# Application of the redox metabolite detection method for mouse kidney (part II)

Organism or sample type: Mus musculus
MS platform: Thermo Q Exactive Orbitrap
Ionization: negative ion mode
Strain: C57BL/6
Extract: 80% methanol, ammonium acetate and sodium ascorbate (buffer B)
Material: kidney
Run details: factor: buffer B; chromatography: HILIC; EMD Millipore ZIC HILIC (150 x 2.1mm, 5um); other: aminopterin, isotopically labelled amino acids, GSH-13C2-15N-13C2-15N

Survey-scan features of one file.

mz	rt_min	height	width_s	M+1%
482.825	19.23	6.7e4	21	-
426.856	19.23	5.3e4	10	-
412.849	19.23	5.0e4	4	-
352.869	19.23	4.9e4	4	-
328.879	19.25	2.2e5	46	-
234.945	19.25	1.4e5	40	-
382.866	19.25	1.1e5	13	-
449.833	19.25	6.6e4	4	-
422.858	19.25	4.7e4	10	-
300.917	19.28	1.1e5	22	-
105.019	19.28	1.1e5	207	-
388.865	19.28	9.9e4	11	-
286.922	19.28	8.8e4	21	-
416.842	19.30	1.3e5	17	-
368.871	19.30	5.5e4	19	-
394.851	19.30	1.8e5	24	-
246.930	19.30	1.8e5	57	-
355.879	19.30	1.0e5	7	-
418.866	19.30	8.1e4	9	-
448.837	19.30	6.8e4	18	-
488.829	19.30	6.0e4	9	-
340.909	19.30	5.9e4	12	-
406.881	19.30	5.3e4	16	-
122.025	19.30	5.2e4	42	-
429.839	19.33	6.4e4	3	-
131.071	19.33	5.2e4	34	-
441.846	19.35	8.6e4	11	-
291.895	19.35	2.3e5	24	-
500.814	19.35	9.8e4	15	-
336.889	19.35	9.4e4	21	-
335.882	19.35	8.6e4	9	-
258.909	19.35	8.1e4	7	-
318.888	19.35	7.4e4	12	-
558.802	19.35	5.7e4	7	-
540.820	19.35	5.2e4	18	-
421.850	19.35	5.2e4	11	-
172.142	19.35	5.0e4	42	-
494.828	19.35	4.8e4	9	-
311.891	19.37	1.6e5	45	-
434.843	19.38	1.3e5	19	-
303.902	19.38	1.1e5	13	-
495.835	19.38	7.5e4	15	-
250.920	19.38	6.2e4	6	-
153.092	19.38	5.3e4	24	-
364.873	19.40	2.4e5	25	-
344.877	19.40	2.1e5	24	12
118.927	19.40	1.1e5	54	-
352.894	19.40	9.9e4	24	-
338.885	19.40	8.3e4	15	25
424.853	19.40	7.8e4	15	-
788.735	19.40	6.7e4	6	-
159.066	19.40	5.2e4	31	-
371.870	19.43	7.8e4	15	-
768.738	19.43	7.3e4	9	-
477.835	19.43	6.4e4	11	-
403.875	19.43	6.1e4	8	-
606.779	19.43	4.9e4	19	-
306.922	19.45	1.7e5	51	-
450.842	19.45	1.7e5	42	-
391.867	19.45	9.0e4	9	-
444.848	19.45	6.2e4	9	-
436.860	19.45	6.0e4	6	-
735.753	19.45	5.8e4	7	-
674.783	19.45	5.5e4	9	-
469.845	19.45	5.0e4	7	-
330.896	19.45	4.9e4	4	-
503.823	19.48	1.1e5	10	-
515.831	19.48	8.0e4	22	-
373.885	19.48	7.4e4	3	-
99.009	19.48	6.2e4	45	-
356.885	19.50	1.3e5	21	17
185.082	19.50	7.6e4	21	-
185.118	19.50	6.7e4	19	-
112.999	19.50	6.7e4	21	-
497.831	19.50	6.1e4	4	-
336.900	19.50	6.0e4	38	-
92.022	19.50	5.9e4	27	-
155.071	19.50	5.9e4	39	-
227.071	19.50	5.8e4	8	-
122.033	19.50	5.7e4	15	-
427.855	19.50	5.6e4	8	-
583.799	19.50	5.1e4	9	-
584.823	19.50	4.8e4	4	-
109.041	19.53	1.0e5	4	-
272.921	19.53	6.7e4	7	-
103.040	19.53	5.6e4	109	-
114.020	19.53	5.5e4	7	-
124.972	19.53	5.5e4	10	-
223.134	19.53	4.8e4	4	-
417.855	19.55	2.0e5	19	-
556.807	19.55	1.3e5	12	-
383.879	19.55	8.1e4	4	-
629.786	19.58	1.2e5	18	-
768.739	19.58	9.0e4	10	-
452.852	19.58	8.8e4	25	-
894.700	19.58	7.3e4	7	-
947.683	19.58	6.8e4	9	-
522.827	19.58	6.5e4	12	-
469.845	19.58	6.1e4	4	-
100.989	19.58	5.9e4	10	-
530.816	19.58	5.6e4	18	-
416.864	19.58	5.4e4	10	-
631.798	19.58	5.2e4	4	-
442.852	19.58	5.2e4	19	-
134.986	19.60	1.5e5	49	-
864.722	19.60	1.2e5	22	-
788.737	19.60	1.1e5	19	-
568.814	19.60	9.5e4	3	-
548.815	19.60	8.2e4	6	56
74.993	19.60	7.7e4	25	-
456.856	19.60	6.6e4	6	-
602.300	19.60	6.0e4	4	-
213.186	19.60	6.0e4	15	-
220.147	19.60	5.7e4	4	-
143.916	19.60	5.4e4	9	-
672.772	19.60	5.1e4	15	-
266.929	19.63	2.1e5	57	-
314.900	19.63	1.5e5	35	-
478.858	19.63	1.4e5	43	-
333.898	19.63	1.3e5	38	-
735.752	19.63	9.7e4	19	-
664.783	19.63	6.6e4	22	-
331.893	19.63	6.4e4	4	-
746.747	19.63	6.0e4	10	-
178.975	19.63	5.5e4	28	-
172.142	19.63	5.2e4	9	-
732.094	19.63	5.0e4	6	-
294.179	19.63	4.8e4	6	-
368.384	19.64	1.4e5	34	-
102.990	19.65	1.2e5	37	-
189.943	19.65	1.2e5	31	-
484.851	19.65	1.0e5	41	-
611.802	19.65	9.1e4	6	-
399.871	19.65	7.1e4	11	-
694.767	19.65	5.5e4	22	-
136.040	19.65	5.3e4	6	-
122.025	19.65	5.2e4	7	-
767.418	19.65	5.0e4	15	-
665.780	19.68	4.3e5	30	-
685.778	19.68	3.9e5	31	-
579.811	19.68	3.7e5	23	21
348.387	19.68	1.7e5	19	53
523.819	19.68	1.4e5	17	-
526.828	19.68	1.3e5	10	-
683.443	19.68	1.1e5	4	-
566.805	19.68	9.8e4	3	-
841.720	19.68	9.4e4	12	-
931.695	19.68	8.6e4	18	-
190.944	19.68	8.3e4	10	-
719.266	19.68	8.0e4	30	-
633.296	19.68	8.0e4	30	85
696.774	19.68	7.9e4	25	-
223.028	19.68	7.8e4	6	-
644.787	19.68	7.8e4	12	-
332.901	19.68	6.6e4	6	-
240.950	19.68	5.8e4	4	-
580.313	19.68	5.5e4	10	-
265.148	19.68	4.8e4	4	-
791.744	19.70	2.4e5	30	-
576.803	19.70	1.4e5	19	-
419.867	19.70	1.3e5	37	-
950.692	19.70	1.3e5	21	-
662.771	19.70	9.3e4	9	-
560.317	19.70	9.1e4	15	-
409.867	19.70	9.0e4	6	-
621.798	19.70	7.3e4	10	-
825.231	19.70	7.2e4	6	-
371.066	19.70	6.8e4	4	-
207.953	19.70	5.9e4	19	-
505.834	19.72	1.1e5	24	-
89.024	19.72	3.4e5	54	-
983.677	19.72	1.4e5	24	-
101.989	19.72	1.3e5	33	-
666.282	19.72	1.2e5	18	-
682.771	19.72	1.0e5	28	-
558.818	19.72	8.0e4	18	-
613.300	19.72	7.6e4	25	-
878.710	19.72	7.4e4	10	-
145.123	19.72	5.6e4	13	-
412.886	19.74	8.2e4	39	-
156.943	19.75	2.5e5	51	-
439.863	19.75	1.1e5	16	-
350.892	19.75	8.9e4	4	-
124.972	19.75	7.2e4	19	-
578.815	19.75	6.7e4	6	-
127.076	19.75	6.2e4	7	-
137.024	19.75	6.0e4	24	-
295.405	19.75	5.3e4	7	-
844.727	19.77	2.2e5	24	-
877.712	19.77	2.1e5	25	-
908.710	19.77	1.4e5	28	-
825.732	19.77	1.3e5	36	-
441.864	19.77	8.9e4	37	-
591.804	19.77	6.8e4	18	-
821.720	19.77	6.7e4	18	-
105.936	19.77	6.3e4	19	-
154.960	19.77	6.1e4	15	-
608.795	19.77	5.9e4	10	-
547.827	19.77	5.2e4	24	-
320.903	19.77	5.1e4	6	-
194.082	19.77	5.0e4	10	-
311.169	19.77	5.0e4	12	-
771.747	19.80	3.6e5	25	-
897.708	19.80	2.1e5	25	-
609.790	19.80	1.2e5	22	-
366.884	19.80	1.1e5	4	-
538.820	19.80	1.0e5	9	-
384.876	19.80	1.0e5	21	-
654.786	19.80	9.9e4	13	-
754.087	19.80	8.6e4	13	-
860.051	19.80	8.2e4	10	-
838.062	19.80	7.7e4	7	-
758.758	19.80	7.6e4	7	-
472.850	19.80	7.2e4	27	-
666.783	19.80	6.3e4	24	-
792.245	19.80	5.9e4	13	-
697.773	19.80	5.9e4	9	-
485.838	19.80	5.6e4	4	-
456.857	19.80	5.2e4	4	-
442.865	19.80	5.0e4	25	-
258.909	19.80	4.8e4	6	-
632.795	19.82	4.2e5	32	-
738.760	19.82	3.3e5	28	-
401.370	19.82	2.6e5	6	-
200.957	19.82	2.3e5	64	-
96.988	19.82	2.2e5	31	-
453.850	19.82	1.9e5	24	-
652.791	19.82	1.4e5	12	-
101.981	19.82	1.2e5	57	-
686.280	19.82	8.4e4	18	72
832.714	19.82	7.5e4	6	-
350.892	19.82	7.1e4	6	-
518.850	19.82	7.0e4	4	-
692.769	19.82	6.2e4	4	-
146.025	19.82	5.8e4	25	-
739.261	19.82	5.8e4	9	-
372.894	19.85	1.9e5	47	-
772.249	19.85	8.6e4	13	-
717.766	19.85	7.6e4	7	-
719.767	19.85	7.3e4	10	-
402.872	19.85	7.1e4	40	-
566.806	19.85	6.5e4	6	-
250.153	19.85	5.5e4	4	-
156.908	19.85	5.3e4	7	-
555.813	19.85	5.2e4	6	-
389.870	19.87	8.5e4	9	-
397.860	19.87	2.1e5	19	-
386.881	19.87	1.5e5	24	-
970.687	19.87	1.3e5	27	-
295.907	19.87	1.0e5	33	-
601.800	19.87	9.5e4	4	27
768.739	19.87	7.0e4	9	-
99.009	19.87	6.9e4	30	-
221.182	19.87	5.6e4	7	-
619.789	19.87	5.2e4	13	-
234.158	19.87	4.7e4	10	-
640.781	19.89	1.1e5	16	-
438.865	19.90	1.1e5	42	-
746.748	19.90	8.3e4	15	-
180.958	19.90	6.8e4	13	-
123.971	19.90	6.4e4	9	-
374.873	19.90	5.5e4	4	-
416.864	19.90	4.8e4	7	-
346.888	19.92	4.8e4	9	-
693.765	19.92	1.2e5	12	-
391.867	19.92	7.6e4	5	-
246.942	19.92	7.5e4	10	-
117.056	19.92	5.5e4	49	-
726.750	19.95	1.3e5	9	-
424.853	19.95	8.0e4	6	-
852.715	19.95	7.8e4	6	-
462.849	19.95	7.6e4	7	-
779.734	19.95	7.4e4	7	-
161.009	19.95	7.2e4	7	-
338.885	19.95	6.7e4	10	-
530.816	19.95	5.3e4	9	-
620.786	19.97	1.0e5	11	52
488.826	19.97	6.3e4	6	-
100.989	19.97	5.7e4	6	-
409.357	19.97	4.7e4	9	-
647.774	19.97	4.7e4	3	-
673.769	19.99	1.0e5	9	-
375.869	20.00	2.3e5	15	-
840.704	20.00	2.1e5	10	-
587.798	20.00	1.2e5	6	-
946.671	20.00	1.0e5	12	-
470.838	20.00	9.4e4	4	34
681.756	20.00	8.3e4	7	-
648.769	20.00	7.2e4	4	37
331.894	20.00	6.8e4	6	-
461.837	20.00	6.0e4	6	-
529.797	20.00	5.4e4	5	-
582.781	20.00	5.4e4	3	-
564.794	20.00	5.4e4	12	-
637.774	20.00	5.3e4	3	-
371.871	20.00	5.0e4	16	-
668.765	20.00	4.8e4	10	68
122.025	20.00	4.7e4	16	-
408.855	20.02	3.4e5	11	16
456.834	20.02	3.5e5	13	-
567.802	20.02	9.6e4	6	-
734.738	20.02	9.3e4	12	-
427.854	20.02	6.7e4	4	44
513.822	20.02	5.8e4	5	48
595.785	20.02	5.1e4	8	-
575.789	20.02	5.1e4	7	-
522.806	20.04	2.4e5	12	-
355.873	20.05	3.3e5	10	14
628.772	20.05	2.3e5	9	-
856.678	20.05	9.9e4	7	-
458.829	20.05	6.3e4	12	-
494.831	20.05	5.0e4	10	-
562.800	20.07	1.5e5	12	19
363.860	20.07	1.6e5	8	17
383.856	20.07	1.2e5	6	30
405.846	20.07	7.7e4	7	-
372.860	20.07	7.6e4	8	-
750.714	20.07	7.5e4	7	-
234.945	20.07	5.3e4	18	-
425.843	20.07	5.3e4	9	-
299.882	20.07	5.1e4	4	-
432.839	20.07	4.8e4	9	-
388.867	20.09	6.8e4	10	-
72.970	20.10	4.3e5	7	-
644.746	20.10	1.5e5	7	-
194.952	20.10	9.5e4	24	-
413.833	20.10	6.1e4	7	-
872.653	20.10	5.6e4	7	-
538.780	20.12	1.7e5	9	-
424.829	20.12	1.3e5	8	26
578.774	20.12	1.0e5	10	-
472.808	20.12	1.9e5	10	9
222.924	20.12	9.3e4	18	-
660.720	20.12	8.2e4	9	-
766.686	20.12	5.4e4	6	-
432.816	20.14	4.0e5	10	10
554.755	20.15	1.5e5	9	-
282.903	20.15	9.9e4	13	-
594.747	20.15	7.0e4	7	-
371.847	20.15	6.8e4	9	-
288.895	20.15	5.2e4	6	-
410.824	20.17	5.0e4	10	-
488.782	20.17	1.6e5	8	-
440.803	20.17	7.8e4	6	34
434.814	20.17	6.6e4	9	-
344.852	20.17	6.4e4	15	-
426.798	20.17	5.5e4	12	-
322.896	20.17	5.5e4	14	-
448.790	20.20	3.1e5	11	12
610.723	20.20	6.5e4	8	-
676.696	20.20	6.0e4	7	-
382.818	20.22	3.5e5	15	5
262.878	20.22	1.3e5	21	-
570.729	20.22	1.2e5	10	-
206.911	20.22	1.2e5	16	-
504.756	20.22	1.2e5	13	-
221.155	20.22	5.3e4	5	-
548.745	20.22	5.0e4	6	-
626.697	20.22	5.0e4	7	-
250.919	20.22	4.8e4	15	-
464.764	20.25	2.7e5	18	-
586.703	20.25	8.6e4	13	-
169.087	20.25	7.3e4	42	-
692.670	20.25	4.9e4	9	-
466.762	20.29	6.8e4	15	-
564.721	20.30	6.0e4	11	-
304.869	20.30	5.5e4	19	-
522.728	20.30	4.8e4	17	-
398.792	20.32	3.2e5	46	5
520.730	20.32	9.6e4	19	-
221.890	20.32	5.3e4	11	-
238.889	20.35	8.3e4	26	-
400.790	20.37	1.0e5	24	-
602.677	20.37	8.4e4	25	-
265.148	20.37	5.2e4	4	-
420.800	20.40	1.0e5	37	-
604.675	20.40	4.9e4	12	42
320.844	20.42	1.9e5	43	-
580.696	20.42	9.8e4	29	-
169.087	20.42	5.8e4	6	-
161.945	20.45	5.1e4	39	-
480.738	20.47	2.6e5	40	8
278.852	20.47	1.8e5	40	-
322.842	20.47	5.4e4	3	-
376.811	20.47	5.0e4	12	-
260.905	20.50	9.7e4	25	-
536.704	20.52	8.9e4	33	-
134.970	20.52	5.3e4	31	-
582.693	20.52	4.9e4	15	-
496.712	20.54	2.4e5	33	-
436.774	20.55	1.7e5	27	-
458.757	20.55	9.0e4	33	-
109.041	20.55	7.9e4	9	-
169.087	20.55	6.5e4	13	-
106.041	20.55	5.8e4	6	-
476.728	20.55	5.3e4	4	-
238.859	20.57	4.0e5	32	-
172.926	20.57	1.5e5	34	-
118.964	20.57	8.3e4	43	-
414.766	20.60	3.3e5	36	6
